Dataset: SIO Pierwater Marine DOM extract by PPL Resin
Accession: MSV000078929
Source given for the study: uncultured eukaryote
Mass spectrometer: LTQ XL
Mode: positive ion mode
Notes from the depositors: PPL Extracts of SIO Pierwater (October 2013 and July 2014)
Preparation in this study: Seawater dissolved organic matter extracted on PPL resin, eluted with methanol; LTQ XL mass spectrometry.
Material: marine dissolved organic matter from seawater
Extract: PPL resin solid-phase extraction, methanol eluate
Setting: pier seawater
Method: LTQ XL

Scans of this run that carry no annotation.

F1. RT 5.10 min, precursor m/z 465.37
MAIN PEAKS (>10%): 377.3540 / 391.1537 / 403.2461 / 405.1946 / 421.2765 / 433.2617 / 447.3419. OTHER PEAKS (<10%): 333.3398 / 335.1179 / 337.1987 / 351.3079 / 363.3464 / 375.3020 / 389.2841 / 401.2141 / 407.2731 / 415.3960 / 419.2882 / 429.2599 / 434.2585 / 435.3406 / 437.2927.

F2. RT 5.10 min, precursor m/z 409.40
MAIN PEAKS (>10%): 335.2682 / 336.3231 / 349.3014 / 350.2968 / 359.1932 / 365.2517 / 366.1511 / 373.2238 / 377.1389 / 378.2249 / 391.2413 / 392.3329. OTHER PEAKS (<10%): 321.1716 / 333.2648 / 345.2756 / 347.3103 / 348.6735 / 363.2747 / 364.4379 / 380.2467 / 381.3182 / 393.2932.

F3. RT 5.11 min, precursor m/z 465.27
MAIN PEAKS (>10%): 391.3185 / 403.3203 / 405.3381 / 421.3187 / 433.1887 / 447.2305. OTHER PEAKS (<10%): 321.2037 / 333.1279 / 337.2159 / 347.2056 / 349.1665 / 361.3032 / 363.2429 / 377.3275 / 389.2266 / 401.2209 / 415.2108 / 419.3272 / 429.3252 / 435.3300 / 437.2391 / 448.2766.

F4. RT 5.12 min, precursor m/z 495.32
MAIN PEAKS (>10%): 421.3716 / 435.2350 / 451.2631 / 463.2668 / 477.2826. OTHER PEAKS (<10%): 335.3802 / 365.2026 / 379.2916 / 391.2287 / 393.3081 / 405.1479 / 407.1861 / 419.4415 / 431.2249 / 433.4010 / 445.2372 / 449.3861 / 459.3437 / 464.3264 / 465.3065 / 467.2301 / 478.2188.

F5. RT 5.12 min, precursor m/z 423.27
MAIN PEAKS (>10%): 349.3521 / 363.2357 / 379.1593 / 391.2281 / 405.2575. OTHER PEAKS (<10%): 291.2654 / 295.2151 / 319.2213 / 321.2457 / 331.1675 / 335.2417 / 345.2548 / 347.3673 / 361.2623 / 364.3170 / 373.2335 / 377.2269 / 381.2332 / 387.3375 / 392.3622 / 393.3791 / 406.1848.

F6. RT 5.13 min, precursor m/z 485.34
MAIN PEAKS (>10%): 372.4471 / 411.3625 / 425.2966 / 441.3513 / 449.2668 / 453.2754 / 454.2315 / 457.3100 / 467.2859 / 468.5101. OTHER PEAKS (<10%): 242.2499 / 259.3159 / 339.2697 / 355.3931 / 357.2826 / 383.2273 / 397.3676 / 409.4102 / 423.3709 / 435.2798 / 440.3697 / 455.5088.

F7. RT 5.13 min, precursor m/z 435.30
MAIN PEAKS (>10%): 331.2275 / 347.2866 / 361.1294 / 373.2838 / 375.2213 / 389.0978 / 391.2655 / 403.1997 / 404.3156 / 407.2197 / 417.2912 / 418.2614. OTHER PEAKS (<10%): 289.2422 / 305.2733 / 319.2032 / 345.2618 / 359.3631 / 362.3053 / 371.2879 / 376.1794 / 377.3225 / 399.3367.

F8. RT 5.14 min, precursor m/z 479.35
MAIN PEAKS (>10%): 403.3691 / 405.3011 / 417.2424 / 419.2318 / 435.2866 / 447.2469 / 461.3201. OTHER PEAKS (<10%): 347.3058 / 349.3547 / 351.3563 / 375.2394 / 377.3586 / 387.3232 / 391.4071 / 415.3231 / 421.3618 / 429.2087 / 433.2998 / 443.3328 / 449.3702 / 451.2574 / 462.2969.

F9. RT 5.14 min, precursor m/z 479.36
MAIN PEAKS (>10%): 405.3242 / 417.3001 / 419.3326 / 435.3112 / 443.1509 / 447.2618 / 461.3344. OTHER PEAKS (<10%): 321.3620 / 351.3576 / 375.4143 / 377.3557 / 389.3623 / 391.3779 / 403.2950 / 415.2966 / 418.6502 / 421.3939 / 429.3223 / 448.2908 / 449.3864 / 451.2365 / 462.3862.

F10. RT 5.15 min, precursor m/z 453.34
MAIN PEAKS (>10%): 322.2188 / 379.2621 / 393.0569 / 409.3526 / 421.2655 / 422.3529 / 435.3289 / 436.3672. OTHER PEAKS (<10%): 207.2027 / 209.0784 / 228.1844 / 335.3283 / 363.2937 / 365.3038 / 377.3313 / 380.3178 / 391.2693 / 394.2993 / 407.2792 / 410.3166 / 418.3558 / 425.3693.

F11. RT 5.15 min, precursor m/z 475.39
MAIN PEAKS (>10%): 362.3345 / 401.3057 / 413.5049 / 415.2707 / 431.2932 / 439.2657 / 443.2104 / 444.3554 / 457.3289 / 458.3890 / 475.3891. OTHER PEAKS (<10%): 249.2238 / 347.3555 / 363.3658 / 387.2797 / 399.3520 / 411.1960 / 416.3926 / 425.2299 / 432.4176 / 445.3889 / 447.3265.

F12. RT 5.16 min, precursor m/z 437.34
MAIN PEAKS (>10%): 363.3196 / 375.3284 / 377.2469 / 393.1194 / 405.2338 / 406.2489 / 409.2489 / 419.2278 / 420.3179. OTHER PEAKS (<10%): 305.2618 / 321.1832 / 333.2754 / 335.2972 / 349.3086 / 361.3225 / 364.2346 / 378.2289 / 379.3559 / 387.1278 / 391.2845 / 401.2016 / 407.2487.
